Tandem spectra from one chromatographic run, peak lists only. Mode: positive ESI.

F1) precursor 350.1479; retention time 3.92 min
mz = [91.0474,100.0804,108.0617,109.1018,119.0496,150.0978,160.0637,161.0775,268.0708,269.1703,274.0283,278.0272,294.1764,348.0964]
y = [45.35,100.00,46.51,55.83,59.30,47.69,55.83,51.16,47.69,50.00,56.99,65.13,50.00,53.49]

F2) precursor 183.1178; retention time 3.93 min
mz = [74.9590,95.0790,96.0780,99.0863,99.9594,100.0743,107.0758,112.0358,122.0845,127.1209]
y = [21.11,58.89,64.45,54.44,34.45,62.21,52.25,100.00,26.66,86.67]

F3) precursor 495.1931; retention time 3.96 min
mz = [101.0763,109.0544,127.0811,131.0582,155.1192,247.1079,261.0122,269.0844,301.0184,319.0621,336.0563,341.0832,379.0363,381.0316]
y = [50.98,39.06,79.49,33.76,41.06,40.41,45.04,52.29,56.93,64.89,32.45,35.77,100.00,39.75]

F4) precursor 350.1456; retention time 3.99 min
mz = [101.0005,106.0541,109.0490,160.0685,218.1025,250.0798,271.0901,285.0696,307.0356,311.2009,313.1328,329.0888,348.1461,350.1466]
y = [34.91,38.09,37.30,97.61,35.72,31.74,39.67,41.26,34.91,30.96,35.72,68.26,33.33,100.00]

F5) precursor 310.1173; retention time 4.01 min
mz = [91.0512,100.0762,110.0431,111.0652,119.0296,120.0419,121.0801,136.0612,247.1027,260.0789,278.7594,284.1031,287.1373,290.0760]
y = [23.23,34.20,34.84,32.91,51.61,26.44,25.17,100.00,27.10,28.39,26.44,31.62,30.32,25.17]

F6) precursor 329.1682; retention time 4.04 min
mz = [92.0453,95.0927,99.0649,103.0500,109.0768,110.0793,112.0720,155.0811,170.9572,266.9405,311.1487,311.2605,313.1369,329.1704]
y = [4.77,4.49,5.99,4.30,11.51,4.86,4.49,7.39,5.24,4.40,6.92,4.68,5.71,100.00]

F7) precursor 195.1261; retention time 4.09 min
mz = [91.0458,94.0806,107.0532,108.0496,109.0878,118.0953,119.0569,121.0478,146.0707,165.0971]
y = [38.35,25.56,100.00,9.77,33.08,20.30,25.56,26.32,29.32,27.08]

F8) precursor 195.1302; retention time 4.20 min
mz = [92.0537,95.0528,100.9869,103.0703,107.0537,111.0078,114.9880,117.0530,117.0996,121.0706,122.0944,136.0673,137.0791,157.0087]
y = [44.09,53.76,47.31,49.46,100.00,44.09,38.72,38.72,45.17,48.39,48.39,78.52,36.55,37.65]

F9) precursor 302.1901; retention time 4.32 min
mz = [92.0433,97.0445,102.0865,106.0587,107.0475,113.0748,123.0893,130.0630,135.0833,169.0755,261.0011,276.0012,285.1249,286.0768]
y = [34.09,29.54,95.44,36.35,38.63,28.78,28.78,52.28,28.78,33.32,31.06,28.03,100.00,29.54]

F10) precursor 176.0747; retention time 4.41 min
mz = [91.0450,95.0732,100.0636,102.0503,103.0516,105.0597,106.0586,108.0669,118.0619,123.0992,130.0655,131.0647,136.0457,158.0588]
y = [12.43,8.48,11.82,15.15,54.54,11.21,30.91,14.25,13.33,12.43,100.00,13.64,18.18,33.64]

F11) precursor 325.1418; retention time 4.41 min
mz = [97.0293,103.0568,107.0623,111.0772,121.0520,124.0699,130.0479,134.0443,145.0778,154.0764,212.0289,238.0804,294.0183,323.0897]
y = [35.67,33.33,100.00,46.51,31.01,31.79,47.29,81.40,35.67,34.11,30.22,34.11,37.21,49.61]

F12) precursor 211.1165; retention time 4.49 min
mz = [94.0639,98.0550,106.0562,107.0561,108.0684,113.0960,115.0502,116.0775,135.0890,136.0986,140.0523,142.0589,169.0874,170.0691]
y = [10.50,74.56,11.29,19.17,21.52,16.80,100.00,10.24,11.81,14.97,27.83,18.37,22.31,10.76]

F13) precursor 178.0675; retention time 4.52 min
mz = [93.0560,103.0509,104.0539,105.0474,106.0476,107.0699,108.0734,109.1028,117.0501,130.0590,136.0490,138.0500,158.0719,159.0831]
y = [21.17,76.27,16.42,39.06,28.47,35.40,20.43,17.15,18.25,35.03,100.00,19.70,22.27,21.90]

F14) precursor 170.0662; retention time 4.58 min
mz = [98.0049,99.0215,102.0486,104.0476,108.0455,110.1473,113.0297,117.0505,121.0710,124.0438,125.9507,126.0262,139.0515]
y = [75.24,44.34,41.24,25.78,84.52,10.31,100.00,5.15,41.24,12.37,43.31,41.24,44.34]

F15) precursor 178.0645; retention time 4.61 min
mz = [94.0426,103.0493,104.0487,105.0417,106.0412,107.0662,109.0356,119.0190,128.0441,129.0504,130.0571,136.0502,137.0579,160.0441]
y = [10.03,29.32,23.67,61.62,14.42,8.78,8.94,9.72,8.62,10.66,28.83,100.00,11.44,12.38]

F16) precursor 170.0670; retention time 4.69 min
mz = [96.0549,98.0928,107.0837,108.0430,122.0659,124.9955,126.0601,126.1383]
y = [64.11,100.00,26.10,38.04,60.89,38.04,38.04,21.74]

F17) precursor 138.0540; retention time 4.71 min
mz = [92.0489,93.9581,94.0575,95.0626,109.0750]
y = [35.86,11.96,94.58,100.00,38.04]

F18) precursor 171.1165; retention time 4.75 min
mz = [97.9840,98.0917,100.0732,101.0709,102.0438,113.0152,141.0466,144.0786]
y = [19.80,100.00,20.79,44.56,42.58,63.38,36.65,27.73]

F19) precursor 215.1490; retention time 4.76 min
mz = [92.0444,94.0613,96.0546,99.0515,103.0398,106.0882,110.0692,114.0833,120.0459,127.9701,135.0454,141.0992,153.1112,169.1289]
y = [39.62,35.03,27.20,22.12,23.05,18.43,22.12,17.97,100.00,18.90,43.77,19.81,17.97,24.89]

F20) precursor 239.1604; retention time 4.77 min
mz = [89.0555,91.0475,93.0576,98.1052,101.0626,103.0563,105.0786,107.0551,108.0696,109.0622,111.0639,118.0595,132.0691,150.0677]
y = [37.01,76.37,37.79,33.86,66.16,100.00,77.93,36.23,85.84,33.08,48.83,67.72,72.46,32.28]

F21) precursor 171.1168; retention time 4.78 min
mz = [98.0980,99.0893,100.0644,102.0440,111.9811,113.0563,126.0888,128.0669,140.0453]
y = [100.00,21.37,26.20,26.20,19.31,31.03,35.18,42.07,8.97]

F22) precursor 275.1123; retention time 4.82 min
mz = [96.0418,98.0504,100.0727,109.0688,123.0298,124.1141,126.0336,130.0699,144.0790,152.1134,162.0562,167.0207,273.1158,275.1084]
y = [2.13,2.77,3.03,2.13,2.45,1.54,3.41,2.02,2.39,2.18,2.29,1.97,2.77,100.00]

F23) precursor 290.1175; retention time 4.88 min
mz = [97.0793,98.0520,98.9729,100.0135,116.0551,124.0335,130.0596,131.0557,132.0371,151.9779,158.0543,167.0684,272.0937,290.1152]
y = [19.74,18.46,19.74,18.46,21.89,17.60,70.41,18.88,17.60,17.60,21.46,19.31,77.25,100.00]

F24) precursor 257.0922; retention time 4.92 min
mz = [88.9799,89.0506,102.0300,107.0535,112.0383,124.1144,126.0888,128.0461,131.1626,133.0853,134.0925,169.0735,182.0788,255.1091]
y = [5.55,18.21,5.98,12.09,5.83,6.68,5.98,14.09,6.12,100.00,15.50,5.55,5.69,6.83]

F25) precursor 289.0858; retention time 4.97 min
mz = [98.0599,109.0938,110.0558,112.0471,117.0555,118.0672,120.0746,130.0575,134.0725,138.0259,144.0792,147.1100,271.0940,289.0859]
y = [17.81,9.50,12.12,10.21,10.93,11.64,16.63,28.74,11.40,12.12,10.69,9.50,15.20,100.00]

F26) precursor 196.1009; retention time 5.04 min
mz = [91.0500,93.0570,98.0558,108.0515,109.0639,115.0928,119.0516,122.0528,134.0730,135.0676,137.0570,147.0564,169.1402,185.0019]
y = [100.00,7.06,18.15,16.64,15.30,7.06,21.68,15.30,6.56,8.40,76.95,7.56,6.89,6.56]

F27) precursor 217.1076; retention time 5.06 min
mz = [100.0696,102.0419,103.0519,104.0519,107.0495,108.0553,115.0551,116.0470,119.0478,120.0397,128.0437,130.0668,139.0887,158.0584]
y = [9.42,8.42,100.00,29.25,6.74,7.23,8.82,18.63,10.80,28.34,24.08,52.54,7.93,7.83]

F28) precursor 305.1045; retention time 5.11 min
mz = [97.0075,103.0477,121.0628,123.0808,141.0966,149.0179,183.0720,260.0974,269.1570,277.1119,287.1169,288.1292,303.1019,305.1075]
y = [6.10,5.08,6.99,7.75,7.50,6.61,5.46,8.89,6.61,32.15,10.04,14.99,4.96,100.00]

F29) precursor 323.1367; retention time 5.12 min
mz = [100.9613,108.0482,120.9594,121.0674,137.9197,138.0328,277.0959,281.0624,288.0787,290.0801,306.0891,307.1389,321.1521,323.1336]
y = [34.33,27.10,27.71,31.93,26.51,24.69,26.51,27.71,42.77,31.93,39.16,24.69,49.39,100.00]

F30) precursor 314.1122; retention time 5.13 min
mz = [96.0524,98.0576,103.0473,109.0729,129.0561,130.0730,139.1081,143.0299,144.0444,167.0789,294.0986,296.1013,297.1231,312.0848]
y = [49.11,44.63,70.53,41.97,75.89,41.97,71.42,58.95,48.21,74.11,50.89,49.11,65.16,100.00]

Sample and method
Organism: Streptomyces
Acquired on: micrOTOF-Q II
Extract: ethyl acetate
Method: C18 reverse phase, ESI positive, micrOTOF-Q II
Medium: A1 liquid medium
Material: bacterial culture extract
Insecticidal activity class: A
Dataset: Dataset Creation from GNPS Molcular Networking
